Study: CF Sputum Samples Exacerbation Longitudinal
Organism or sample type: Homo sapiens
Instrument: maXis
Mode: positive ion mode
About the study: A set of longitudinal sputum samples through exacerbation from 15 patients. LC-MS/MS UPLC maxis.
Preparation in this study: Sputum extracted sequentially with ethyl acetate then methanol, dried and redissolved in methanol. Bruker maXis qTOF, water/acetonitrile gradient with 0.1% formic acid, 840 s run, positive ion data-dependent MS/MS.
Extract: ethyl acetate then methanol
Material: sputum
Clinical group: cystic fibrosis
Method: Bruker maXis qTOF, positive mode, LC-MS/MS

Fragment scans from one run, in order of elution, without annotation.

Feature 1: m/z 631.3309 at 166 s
126.0584 / 447
155.0831 / 1000
311.6602 / 478
320.1032 / 466
433.2326 / 546
441.5099 / 497
536.6128 / 584
539.5495 / 503
623.3649 / 609
629.2844 / 578

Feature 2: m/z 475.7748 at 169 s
129.1030 / 122
201.1247 / 118
215.1411 / 165
240.1316 / 124
260.1966 / 139
346.1942 / 204
356.2058 / 331
404.7342 / 1000
405.2388 / 631
443.1631 / 137

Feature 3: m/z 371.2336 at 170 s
102.0548 / 278
110.0711 / 283
120.0778 / 265
129.1030 / 1000
167.0960 / 296
215.1421 / 728
240.1351 / 288
255.0759 / 242
289.7524 / 216
333.1819 / 324

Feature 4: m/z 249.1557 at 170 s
110.0260 / 402
111.0932 / 422
129.1044 / 1000
141.1039 / 341
162.9401 / 434
194.9108 / 406
195.1098 / 313
205.0777 / 361
240.1316 / 402
241.1204 / 333

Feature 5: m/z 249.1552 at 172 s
129.1039 / 778
130.1088 / 963
132.1020 / 504
153.0254 / 511
153.0722 / 1000
163.1155 / 511
182.1366 / 556
182.9325 / 600
215.9865 / 585
230.9342 / 748

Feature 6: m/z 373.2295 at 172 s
129.1027 / 1000
155.1178 / 424
201.1252 / 511
215.1437 / 515
240.1346 / 375
291.2041 / 341
305.1038 / 341
306.1266 / 389
354.8876 / 585
356.8843 / 546

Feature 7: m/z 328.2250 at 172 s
103.0565 / 316
112.0831 / 333
115.0886 / 302
120.0807 / 1000
129.1030 / 417
130.1017 / 302
178.0583 / 385
228.9001 / 299
229.1559 / 337
308.9781 / 260

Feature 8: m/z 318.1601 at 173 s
110.0722 / 502
116.0760 / 377
120.0799 / 691
127.0886 / 531
129.1012 / 1000
130.0841 / 473
182.0594 / 488
251.1484 / 435
252.1221 / 420
261.0190 / 377

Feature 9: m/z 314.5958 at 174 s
110.0747 / 518
120.0801 / 1000
129.1042 / 677
136.0759 / 491
201.1258 / 455
230.8917 / 473
231.0339 / 482
278.9082 / 723
296.9222 / 464
310.0671 / 841

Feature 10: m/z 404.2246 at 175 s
129.1033 / 570
159.0890 / 263
207.1119 / 266
215.1391 / 284
230.1395 / 354
237.1358 / 453
272.1632 / 301
323.2005 / 1000
326.1527 / 254
371.2201 / 625

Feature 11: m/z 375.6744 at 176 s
120.0820 / 414
129.1039 / 1000
157.1360 / 384
166.0842 / 625
185.0558 / 754
245.0838 / 396
297.1195 / 461
301.1191 / 405
308.1754 / 405
371.2347 / 646

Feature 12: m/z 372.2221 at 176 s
120.0825 / 286
129.1039 / 972
132.1020 / 340
157.1353 / 253
173.1306 / 1000
229.1562 / 371
240.1446 / 250
243.1404 / 281
352.2007 / 253
354.8889 / 528

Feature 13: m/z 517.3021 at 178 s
110.0703 / 524
112.0873 / 292
129.1021 / 328
173.1294 / 503
186.0883 / 546
269.1291 / 1000
287.1388 / 635
292.1154 / 347
341.1837 / 298
368.1981 / 368

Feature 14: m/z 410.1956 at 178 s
110.0681 / 518
112.0852 / 439
129.1046 / 1000
136.0769 / 478
169.1355 / 496
185.1017 / 504
197.1284 / 417
201.1275 / 574
213.1326 / 443
370.8874 / 565

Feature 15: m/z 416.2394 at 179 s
129.1031 / 1000
136.0786 / 735
157.1337 / 571
185.1404 / 588
187.1429 / 665
201.1235 / 935
215.1391 / 659
229.1579 / 565
301.1352 / 753
373.1848 / 612

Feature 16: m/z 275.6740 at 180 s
110.0728 / 549
120.0803 / 571
152.9516 / 533
166.0647 / 1000
191.9443 / 489
194.9347 / 517
213.9265 / 637
234.9518 / 676
235.1221 / 555
260.9226 / 478

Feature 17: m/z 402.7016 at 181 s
110.0717 / 509
120.0821 / 1000
143.1178 / 263
166.0866 / 943
244.0972 / 233
284.1359 / 233
307.1290 / 221
308.1767 / 360
372.1782 / 223
395.2104 / 382

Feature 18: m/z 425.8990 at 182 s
110.0721 / 444
129.1023 / 1000
133.0622 / 540
191.0859 / 313
215.1417 / 507
229.1577 / 648
247.1464 / 479
274.1575 / 346
410.2034 / 360
420.2315 / 763

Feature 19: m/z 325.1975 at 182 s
120.0808 / 1000
129.1047 / 440
136.0779 / 926
165.0620 / 383
166.0860 / 412
243.1032 / 366
243.1466 / 436
263.1154 / 522
281.1247 / 432
286.1523 / 436

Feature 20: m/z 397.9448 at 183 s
103.0565 / 290
110.0702 / 361
120.0810 / 1000
129.1030 / 343
136.0750 / 809
166.0874 / 349
221.1295 / 358
249.1070 / 293
267.1132 / 401
395.2508 / 352

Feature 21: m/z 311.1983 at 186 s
110.0729 / 549
120.0841 / 436
129.1040 / 1000
136.0784 / 230
157.1071 / 225
157.1321 / 368
166.0632 / 272
235.1251 / 314
256.1687 / 235
261.9137 / 252

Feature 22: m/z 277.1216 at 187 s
103.0537 / 265
120.0824 / 1000
149.0631 / 126
152.9540 / 145
166.0907 / 225
180.9517 / 106
198.9320 / 116
198.9629 / 123
214.1293 / 114
231.1179 / 203

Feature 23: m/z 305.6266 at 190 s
100.0229 / 1000
160.0947 / 547
193.9329 / 531
221.9322 / 562
225.1249 / 547
236.1023 / 547
268.1115 / 938
285.1161 / 586
300.8084 / 539
303.1290 / 773

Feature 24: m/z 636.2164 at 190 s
116.0707 / 454
159.0940 / 667
214.1187 / 568
229.1622 / 475
442.8491 / 454
521.9529 / 410
556.2168 / 415
587.2236 / 716
634.2693 / 503
636.2184 / 1000

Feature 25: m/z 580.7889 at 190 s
202.0819 / 505
274.1196 / 1000
363.1533 / 393
435.7039 / 490
440.4859 / 403
484.2655 / 417
506.7214 / 490
524.7266 / 388
572.7851 / 520
573.2802 / 485

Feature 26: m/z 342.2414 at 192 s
120.0828 / 676
130.0899 / 792
155.0856 / 1000
157.1320 / 734
168.1188 / 496
219.0892 / 532
240.9297 / 540
243.1803 / 511
295.1092 / 511
300.1263 / 496

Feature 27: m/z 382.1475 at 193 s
106.0654 / 1000
114.0383 / 591
160.0424 / 627
173.0721 / 563
178.0875 / 835
187.0533 / 434
201.0670 / 551
213.0674 / 436
247.0795 / 386
259.0734 / 457

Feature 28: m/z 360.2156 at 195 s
110.0711 / 582
120.0812 / 1000
141.1015 / 343
148.0758 / 388
156.0994 / 340
183.1144 / 575
184.0994 / 384
213.1209 / 392
215.1391 / 597
284.8868 / 354

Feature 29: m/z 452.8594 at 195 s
129.1030 / 642
136.0771 / 566
173.1268 / 654
189.0680 / 855
229.1551 / 1000
309.0894 / 522
312.1136 / 855
348.6985 / 610
367.0740 / 541
401.1802 / 528

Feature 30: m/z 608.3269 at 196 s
134.0305 / 233
147.0764 / 344
159.0952 / 248
234.1101 / 1000
289.1700 / 248
430.2262 / 350
508.7669 / 248
549.3431 / 262
594.3127 / 251
606.2979 / 292

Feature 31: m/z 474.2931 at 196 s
173.0979 / 299
173.1277 / 515
201.1247 / 1000
229.1187 / 297
272.1645 / 809
273.1691 / 304
274.1786 / 346
343.2020 / 336
363.6946 / 315
431.1669 / 299

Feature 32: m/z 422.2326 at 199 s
120.0809 / 421
127.0882 / 914
128.1072 / 534
173.1303 / 1000
196.0999 / 448
201.1258 / 643
226.1163 / 380
297.1263 / 366
336.2284 / 366
341.2218 / 366

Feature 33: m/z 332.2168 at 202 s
120.0807 / 1000
143.0908 / 324
169.0218 / 299
235.0228 / 295
235.1233 / 316
254.8725 / 303
272.9134 / 496
276.0443 / 660
306.1649 / 537
308.1636 / 381

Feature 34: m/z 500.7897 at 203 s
132.1045 / 338
159.0833 / 377
173.1299 / 750
201.1253 / 426
215.1401 / 1000
229.1592 / 331
349.7309 / 407
387.2070 / 403
463.6735 / 407
487.2655 / 310

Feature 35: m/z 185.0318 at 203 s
88.9498 / 348
97.9676 / 476
113.9652 / 414
124.9745 / 567
133.9781 / 762
140.0032 / 729
142.9848 / 1000
155.0148 / 352
156.0137 / 676
173.0250 / 476

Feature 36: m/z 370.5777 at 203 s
120.0820 / 378
147.1125 / 596
155.0852 / 382
157.1106 / 493
218.1544 / 370
270.1976 / 589
285.1282 / 537
300.1525 / 400
307.6802 / 659
355.2841 / 1000

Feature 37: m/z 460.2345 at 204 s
116.0728 / 414
118.0870 / 438
130.0668 / 913
136.0727 / 545
201.1243 / 404
230.1544 / 401
233.1139 / 1000
234.1206 / 438
330.1848 / 401
345.1816 / 397

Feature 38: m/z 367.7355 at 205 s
110.0735 / 140
120.0813 / 172
157.1348 / 421
158.1399 / 110
166.0616 / 227
207.1259 / 223
209.1066 / 176
235.1201 / 1000
236.1219 / 178
306.1579 / 463

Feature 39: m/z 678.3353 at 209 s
138.0578 / 460
263.1412 / 453
329.1450 / 516
365.1396 / 453
414.2043 / 882
415.1986 / 522
415.2312 / 453
583.4897 / 553
617.2375 / 1000
676.3420 / 640

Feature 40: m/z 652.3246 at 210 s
145.0612 / 973
202.0815 / 658
215.1374 / 665
285.1216 / 568
303.1315 / 1000
357.1738 / 589
386.1711 / 870
510.7197 / 582
629.8508 / 891
647.3199 / 630

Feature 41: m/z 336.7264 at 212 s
116.0707 / 368
120.0833 / 434
157.1342 / 353
197.1030 / 624
282.1951 / 399
299.2188 / 1000
310.1913 / 372
317.9419 / 411
327.2135 / 888
330.9136 / 399

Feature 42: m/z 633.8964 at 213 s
132.1011 / 1000
196.9628 / 336
436.2939 / 355
496.8500 / 332
567.3064 / 369
576.8726 / 378
613.9818 / 336
624.7197 / 341
631.8332 / 346
632.3099 / 448

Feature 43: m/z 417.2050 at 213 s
110.0695 / 899
113.0756 / 426
120.0830 / 1000
143.1208 / 575
263.1414 / 888
270.1216 / 553
272.1380 / 585
360.1083 / 521
365.1396 / 452
415.2290 / 436

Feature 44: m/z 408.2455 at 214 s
104.0535 / 807
129.1045 / 589
185.0906 / 559
201.1190 / 833
254.1629 / 731
293.1568 / 949
326.1729 / 903
327.1994 / 751
351.7062 / 767
367.2518 / 1000

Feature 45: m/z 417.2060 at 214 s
132.1049 / 539
159.1116 / 415
160.1224 / 446
246.1862 / 471
252.1456 / 741
263.1423 / 1000
295.1571 / 544
389.1542 / 912
407.1722 / 461
409.2579 / 471

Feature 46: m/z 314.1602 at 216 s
129.0614 / 837
211.9111 / 802
232.1151 / 802
240.8000 / 802
243.1187 / 918
245.0593 / 826
277.1512 / 1000
278.9067 / 907
296.8691 / 837
296.9254 / 837

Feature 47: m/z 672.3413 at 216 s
110.0723 / 646
183.1514 / 585
206.0421 / 431
211.1455 / 442
230.1162 / 392
243.1311 / 613
258.1064 / 585
320.1139 / 381
343.1578 / 381
415.2323 / 1000

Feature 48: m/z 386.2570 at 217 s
158.1165 / 1000
201.1259 / 480
227.1023 / 804
300.9672 / 358
304.3360 / 407
320.1780 / 373
320.7943 / 392
350.8745 / 363
353.8759 / 515
370.8893 / 505

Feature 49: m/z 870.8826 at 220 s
188.1072 / 196
650.8793 / 193
755.2340 / 193
852.9214 / 237
856.3541 / 211
866.8952 / 362
867.1321 / 534
867.6397 / 350
867.8774 / 208
870.8754 / 1000

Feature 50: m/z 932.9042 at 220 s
245.1889 / 468
429.2733 / 1000
430.2774 / 213
453.2151 / 229
516.3079 / 272
582.2614 / 189
645.3757 / 189
796.3533 / 214
867.3575 / 225
932.9161 / 220

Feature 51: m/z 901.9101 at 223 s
555.8226 / 389
705.2786 / 363
712.7453 / 368
773.1526 / 405
851.5851 / 384
854.8929 / 495
861.3408 / 363
885.1707 / 400
898.5006 / 1000
899.4915 / 574

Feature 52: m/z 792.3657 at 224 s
229.1569 / 1000
384.6790 / 186
517.6741 / 154
559.2512 / 240
628.3331 / 181
629.3305 / 297
764.7751 / 163
764.8632 / 166
787.4176 / 166
790.4279 / 200

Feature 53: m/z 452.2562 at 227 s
173.1308 / 1000
174.1325 / 288
185.0932 / 334
201.1240 / 658
212.1438 / 317
255.1406 / 641
283.1806 / 342
322.2289 / 324
402.2170 / 861
449.2419 / 299

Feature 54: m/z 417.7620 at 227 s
129.1068 / 430
173.1312 / 1000
223.1048 / 421
228.1682 / 425
260.9098 / 362
299.9140 / 375
313.2256 / 466
320.2171 / 357
370.2583 / 362
412.2900 / 498

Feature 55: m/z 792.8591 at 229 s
229.1562 / 1000
263.1713 / 271
290.1726 / 241
312.1557 / 217
568.7531 / 213
579.7699 / 227
724.8735 / 237
790.3418 / 227
790.3937 / 220
790.8373 / 309

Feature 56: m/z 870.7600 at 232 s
182.0811 / 287
226.1173 / 383
279.1384 / 327
407.1938 / 1000
510.7451 / 521
511.2486 / 327
511.7502 / 299
614.2961 / 259
713.8697 / 383
790.8335 / 275

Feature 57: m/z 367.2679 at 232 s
116.1082 / 1000
143.1194 / 715
158.1181 / 931
266.1306 / 514
275.1239 / 562
297.8918 / 500
314.0927 / 486
317.8497 / 549
323.8801 / 618
365.1396 / 556

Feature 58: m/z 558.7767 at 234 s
133.0369 / 389
229.1591 / 532
249.1227 / 507
299.1641 / 379
305.0690 / 365
460.2638 / 369
474.2448 / 419
500.2361 / 473
509.2400 / 424
558.7758 / 1000

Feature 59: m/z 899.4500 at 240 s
224.1018 / 1000
259.2087 / 788
312.1276 / 985
415.1479 / 879
443.2900 / 985
586.7632 / 954
739.2939 / 879
770.7473 / 772
886.3790 / 879
896.9930 / 788

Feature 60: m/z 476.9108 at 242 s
120.0812 / 549
166.0862 / 474
265.1597 / 498
330.8853 / 333
348.1674 / 479
354.8463 / 338
420.3791 / 413
428.8310 / 347
439.2379 / 357
475.3251 / 1000

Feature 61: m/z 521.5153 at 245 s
159.1141 / 625
232.9345 / 715
395.9871 / 634
426.8510 / 634
442.9789 / 679
451.4901 / 697
468.7609 / 679
480.4779 / 1000
498.4944 / 1000
507.5030 / 955

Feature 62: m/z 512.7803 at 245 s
343.1905 / 597
370.1844 / 684
400.8733 / 562
420.3546 / 570
446.2522 / 570
451.5060 / 702
461.8192 / 579
474.8518 / 562
478.1057 / 1000
511.1561 / 553

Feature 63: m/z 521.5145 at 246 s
120.0794 / 836
365.7026 / 641
376.2399 / 625
395.4856 / 828
395.9950 / 1000
398.4384 / 695
437.3713 / 672
443.0124 / 656
451.4977 / 719
480.4818 / 703

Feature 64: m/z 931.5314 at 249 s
141.9100 / 541
233.0378 / 532
233.1289 / 637
446.2704 / 500
559.3397 / 855
687.3134 / 532
687.3534 / 573
782.4418 / 500
783.4475 / 548
800.4259 / 1000

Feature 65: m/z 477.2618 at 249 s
159.1140 / 1000
173.1268 / 584
201.1183 / 496
351.8720 / 555
367.8790 / 503
384.2144 / 511
418.6751 / 474
422.1519 / 599
425.3310 / 511
428.8452 / 759

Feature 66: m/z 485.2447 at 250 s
294.9007 / 559
310.9103 / 455
362.6642 / 422
376.3904 / 428
379.1523 / 448
407.2100 / 468
428.7062 / 825
429.2051 / 753
432.1965 / 455
485.2399 / 1000

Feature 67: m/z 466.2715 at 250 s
203.0024 / 503
302.0281 / 624
352.8884 / 456
369.8284 / 463
371.8817 / 1000
384.3746 / 450
388.8940 / 879
400.8991 / 517
424.7032 / 463
457.2117 / 490

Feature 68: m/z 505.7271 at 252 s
261.1643 / 176
369.6855 / 185
377.6628 / 282
388.8848 / 200
427.7033 / 232
433.6770 / 164
447.6821 / 175
456.1909 / 451
456.6968 / 352
505.7273 / 1000

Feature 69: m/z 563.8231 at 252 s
103.0646 / 412
285.1399 / 373
302.1743 / 446
351.7114 / 740
388.9026 / 1000
449.2464 / 475
473.1446 / 412
498.4931 / 384
507.9933 / 418
543.8016 / 469

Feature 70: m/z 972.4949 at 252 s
643.2596 / 1000
754.9332 / 423
756.3536 / 461
758.3427 / 442
765.2705 / 449
768.2684 / 583
780.6969 / 526
828.3865 / 487
834.0326 / 461
855.4141 / 410

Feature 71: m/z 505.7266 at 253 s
159.0789 / 631
350.8648 / 614
369.8666 / 631
401.8422 / 597
402.8362 / 597
406.6614 / 623
434.6950 / 623
446.1471 / 579
457.3309 / 623
505.7286 / 1000

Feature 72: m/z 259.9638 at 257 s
198.9200 / 680
200.0134 / 384
200.9275 / 1000
208.8973 / 419
218.9390 / 581
234.9391 / 478
236.9498 / 857
237.9536 / 498
248.9405 / 517
254.9622 / 537

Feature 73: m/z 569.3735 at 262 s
120.0844 / 1000
214.1303 / 543
217.0877 / 561
300.9223 / 569
388.3570 / 561
408.1623 / 561
435.5086 / 543
440.3231 / 896
448.8246 / 543
456.8416 / 552

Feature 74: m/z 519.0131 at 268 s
147.1110 / 438
366.8719 / 475
415.1925 / 420
424.3300 / 401
436.8605 / 475
451.4848 / 401
451.5187 / 1000
469.8603 / 512
480.5326 / 383
507.4971 / 383

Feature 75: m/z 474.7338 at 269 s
255.1077 / 248
346.6609 / 728
369.6654 / 224
371.3800 / 218
409.2406 / 233
410.9656 / 202
417.6914 / 233
418.1879 / 1000
418.6867 / 465
474.7296 / 465

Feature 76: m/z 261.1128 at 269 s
146.9156 / 243
152.9516 / 479
198.0088 / 240
200.9276 / 582
201.9266 / 343
212.9217 / 250
218.9385 / 599
236.9519 / 1000
254.9722 / 301
255.9620 / 288

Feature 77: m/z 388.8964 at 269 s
149.0224 / 1000
264.8691 / 466
274.1378 / 487
287.8651 / 466
328.3921 / 473
331.1207 / 493
337.8580 / 466
346.6575 / 466
355.8742 / 615
387.2322 / 487

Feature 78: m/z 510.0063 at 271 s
388.8893 / 512
388.9259 / 593
391.9421 / 561
400.8813 / 512
412.3991 / 561
413.2725 / 504
416.6984 / 1000
434.2190 / 528
434.7157 / 984
441.4514 / 659

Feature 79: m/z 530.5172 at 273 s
187.1530 / 461
201.0957 / 454
338.2019 / 523
339.8620 / 715
423.1747 / 539
433.8779 / 438
451.4956 / 1000
453.2796 / 446
470.7948 / 615
479.8087 / 477

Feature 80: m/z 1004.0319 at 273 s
436.2649 / 201
728.4196 / 231
828.2433 / 295
850.6038 / 209
859.3852 / 184
877.5843 / 244
944.0076 / 1000
944.0980 / 201
944.1672 / 197
945.0021 / 321

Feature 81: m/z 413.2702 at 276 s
231.0641 / 383
292.9025 / 594
301.1502 / 668
310.9241 / 389
316.8575 / 594
319.0110 / 423
332.8662 / 554
334.8589 / 428
352.8700 / 503
368.8917 / 1000

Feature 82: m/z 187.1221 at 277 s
97.9913 / 670
100.9660 / 504
109.0778 / 523
118.9682 / 532
135.9497 / 688
142.9850 / 670
144.9825 / 679
147.0010 / 514
153.9723 / 1000
169.0632 / 587

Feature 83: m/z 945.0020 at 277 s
135.0022 / 585
162.0725 / 557
356.2047 / 500
461.2121 / 594
500.3118 / 519
512.7592 / 462
797.9348 / 689
864.1057 / 519
864.3398 / 557
945.0032 / 1000

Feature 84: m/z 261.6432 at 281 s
106.9639 / 259
133.9821 / 303
180.9486 / 468
200.9276 / 360
218.9412 / 700
220.9373 / 498
231.9552 / 255
236.9500 / 1000
238.9493 / 386
254.9593 / 277

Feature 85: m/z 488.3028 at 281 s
120.0822 / 244
334.8905 / 277
382.0215 / 236
383.1621 / 232
383.8286 / 251
392.8725 / 251
410.1752 / 221
423.8177 / 255
432.9084 / 247
488.2997 / 1000

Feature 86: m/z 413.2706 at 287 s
267.8899 / 640
274.8996 / 851
279.0230 / 631
292.9055 / 710
311.8921 / 631
334.8627 / 965
352.8805 / 895
370.8940 / 710
386.8984 / 1000
388.9023 / 825

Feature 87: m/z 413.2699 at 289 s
204.9380 / 477
302.8808 / 517
310.9174 / 965
329.3883 / 529
332.8681 / 552
334.8608 / 1000
351.8982 / 431
352.8743 / 879
368.8927 / 684
371.8750 / 477

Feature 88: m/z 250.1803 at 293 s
116.9342 / 500
121.9607 / 536
172.9681 / 607
173.9332 / 1000
191.9425 / 544
194.9156 / 554
200.9448 / 554
205.9193 / 643
212.9176 / 518
216.9278 / 768

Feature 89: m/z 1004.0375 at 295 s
231.1700 / 356
244.1283 / 315
385.2648 / 329
718.1911 / 377
834.6074 / 397
881.4443 / 301
944.0011 / 1000
944.9922 / 390
965.5869 / 322
970.6584 / 390

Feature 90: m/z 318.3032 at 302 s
112.0828 / 293
132.1033 / 1000
134.9443 / 274
162.9347 / 302
213.9352 / 293
247.0913 / 288
276.9094 / 279
287.8719 / 298
296.9205 / 293
318.3053 / 479

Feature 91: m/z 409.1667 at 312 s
274.9028 / 459
292.9101 / 428
311.9061 / 443
316.8557 / 851
334.8628 / 500
338.4106 / 417
350.2127 / 412
370.8813 / 402
388.9000 / 438
409.1695 / 1000

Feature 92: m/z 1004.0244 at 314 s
104.0529 / 241
267.1477 / 287
364.1628 / 246
437.2672 / 226
879.1768 / 302
900.7640 / 292
902.6465 / 200
944.0041 / 1000
945.0132 / 410
945.9886 / 226

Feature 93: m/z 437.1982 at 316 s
252.9317 / 248
258.1332 / 283
330.3781 / 267
335.8709 / 244
354.8387 / 236
378.8888 / 233
382.8388 / 248
386.8563 / 326
387.8594 / 233
437.1947 / 1000

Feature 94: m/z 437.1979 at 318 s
258.9044 / 466
312.8207 / 588
316.8995 / 511
343.8028 / 466
344.1128 / 641
349.8962 / 481
353.8684 / 618
366.8681 / 542
397.8546 / 481
437.1978 / 1000

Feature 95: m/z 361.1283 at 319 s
186.9679 / 613
256.0022 / 1000
259.9879 / 409
280.9145 / 382
292.8968 / 586
300.9085 / 516
323.8851 / 403
329.8857 / 387
336.1555 / 409
338.9087 / 500

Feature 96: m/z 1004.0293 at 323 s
159.0739 / 316
234.1054 / 223
327.2246 / 316
345.0327 / 244
704.9510 / 259
820.0390 / 321
858.1138 / 218
944.0090 / 1000
944.9969 / 337
956.3513 / 259

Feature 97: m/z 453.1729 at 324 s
261.8718 / 485
314.8691 / 492
324.2290 / 485
350.3580 / 539
366.8719 / 1000
369.8819 / 492
379.3539 / 492
390.8908 / 639
392.8291 / 531
448.8499 / 539

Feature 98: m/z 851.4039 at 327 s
115.0737 / 372
120.0778 / 365
249.1604 / 378
284.1661 / 346
437.1906 / 1000
438.1944 / 603
485.2821 / 385
645.7966 / 346
696.7161 / 359
783.2347 / 372

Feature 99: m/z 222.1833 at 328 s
101.9503 / 610
116.9319 / 433
122.9497 / 351
134.9432 / 822
140.9588 / 438
155.9592 / 341
158.9721 / 1000
172.9697 / 332
174.9863 / 606
176.9848 / 865

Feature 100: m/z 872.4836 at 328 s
102.0749 / 615
306.1424 / 881
343.2054 / 615
344.2103 / 661
705.7015 / 752
738.9152 / 596
748.6578 / 651
774.4481 / 1000
776.1714 / 624
808.7313 / 605

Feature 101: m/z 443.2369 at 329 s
149.9854 / 189
262.1263 / 212
341.8498 / 199
342.9140 / 205
346.3871 / 176
355.1087 / 176
357.8744 / 182
370.9200 / 219
383.0492 / 169
443.2343 / 1000

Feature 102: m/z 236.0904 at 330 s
134.9444 / 544
160.9242 / 649
173.9371 / 614
186.0194 / 675
191.9431 / 588
194.0022 / 675
200.9483 / 535
211.9517 / 658
213.9381 / 1000
222.9398 / 570

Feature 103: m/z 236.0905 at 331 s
114.9605 / 570
119.0876 / 579
125.9691 / 545
128.9868 / 645
148.1242 / 604
164.9890 / 570
197.0131 / 570
209.9572 / 620
212.9670 / 587
216.9261 / 1000

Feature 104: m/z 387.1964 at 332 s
175.0164 / 1000
176.0193 / 158
231.0768 / 305
269.8839 / 220
275.0697 / 251
302.9211 / 181
318.8866 / 194
322.3932 / 176
331.1366 / 256
332.1391 / 305

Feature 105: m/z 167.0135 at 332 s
93.0323 / 470
110.0069 / 326
115.9228 / 318
116.0621 / 485
120.0822 / 447
121.0306 / 394
121.9651 / 394
134.9837 / 1000
141.9503 / 508
156.9749 / 159

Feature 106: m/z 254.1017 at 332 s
135.0826 / 574
147.1280 / 600
205.9164 / 705
216.9225 / 957
230.9333 / 591
231.0611 / 565
233.9166 / 617
234.9498 / 748
239.9373 / 1000
248.9813 / 617

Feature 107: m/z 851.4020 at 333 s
215.1421 / 121
251.1844 / 121
437.1982 / 1000
438.2006 / 430
455.7490 / 137
475.8715 / 133
654.3875 / 140
706.6958 / 135
739.9705 / 126
752.1961 / 142

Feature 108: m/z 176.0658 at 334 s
88.9498 / 384
92.9487 / 401
113.9631 / 494
121.0299 / 854
132.0540 / 401
134.9415 / 732
135.0092 / 541
138.9554 / 430
139.9726 / 436
156.9632 / 1000

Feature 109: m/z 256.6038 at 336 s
107.0875 / 870
108.0877 / 804
119.0886 / 739
135.0839 / 753
158.9936 / 761
169.0522 / 761
178.0556 / 841
198.9369 / 797
234.9385 / 1000
252.9549 / 747

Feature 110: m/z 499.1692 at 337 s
124.9928 / 405
142.9982 / 431
185.0138 / 609
259.0699 / 354
277.0753 / 435
365.0937 / 234
437.1986 / 1000
438.1965 / 407
471.1701 / 266
472.1797 / 229

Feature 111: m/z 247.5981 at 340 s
98.9761 / 650
107.0869 / 1000
110.9756 / 862
125.0260 / 558
133.0668 / 525
135.0804 / 936
137.0868 / 461
155.0002 / 493
191.9425 / 677
231.9332 / 571

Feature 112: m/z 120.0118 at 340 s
101.0360 / 346
103.0504 / 480
106.0657 / 1000
107.0751 / 472

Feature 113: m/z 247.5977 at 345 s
107.0866 / 267
135.0092 / 205
135.0815 / 1000
136.0829 / 272
172.0992 / 192
194.9136 / 224
223.0187 / 203
228.9935 / 184
229.9220 / 213
231.9423 / 192

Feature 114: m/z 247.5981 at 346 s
98.9738 / 293
107.0852 / 662
110.9755 / 284
133.0415 / 249
135.0819 / 1000
136.0852 / 260
136.9921 / 302
142.0442 / 243
155.0013 / 353
169.0480 / 263

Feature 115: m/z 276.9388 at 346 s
107.0851 / 1000
110.9779 / 370
116.9326 / 484
132.9589 / 354
134.0742 / 289
135.0832 / 402
136.9912 / 329
194.9118 / 468
200.9312 / 451
234.9529 / 382

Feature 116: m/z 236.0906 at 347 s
87.0177 / 325
105.0691 / 467
107.0859 / 1000
135.0805 / 368
152.9565 / 311
164.9277 / 665
192.9474 / 311
209.0497 / 443
209.0843 / 325
210.9474 / 368

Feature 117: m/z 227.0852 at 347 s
101.9534 / 402
107.0851 / 1000
110.9769 / 279
114.0313 / 216
135.0811 / 485
140.9893 / 203
143.0384 / 272
158.9083 / 216
160.9242 / 216
185.1093 / 326

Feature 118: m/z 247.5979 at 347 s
98.9764 / 190
107.0864 / 493
110.9756 / 176
119.0864 / 126
123.0401 / 148
133.0651 / 151
135.0813 / 1000
140.9885 / 332
147.0393 / 123
169.0503 / 124
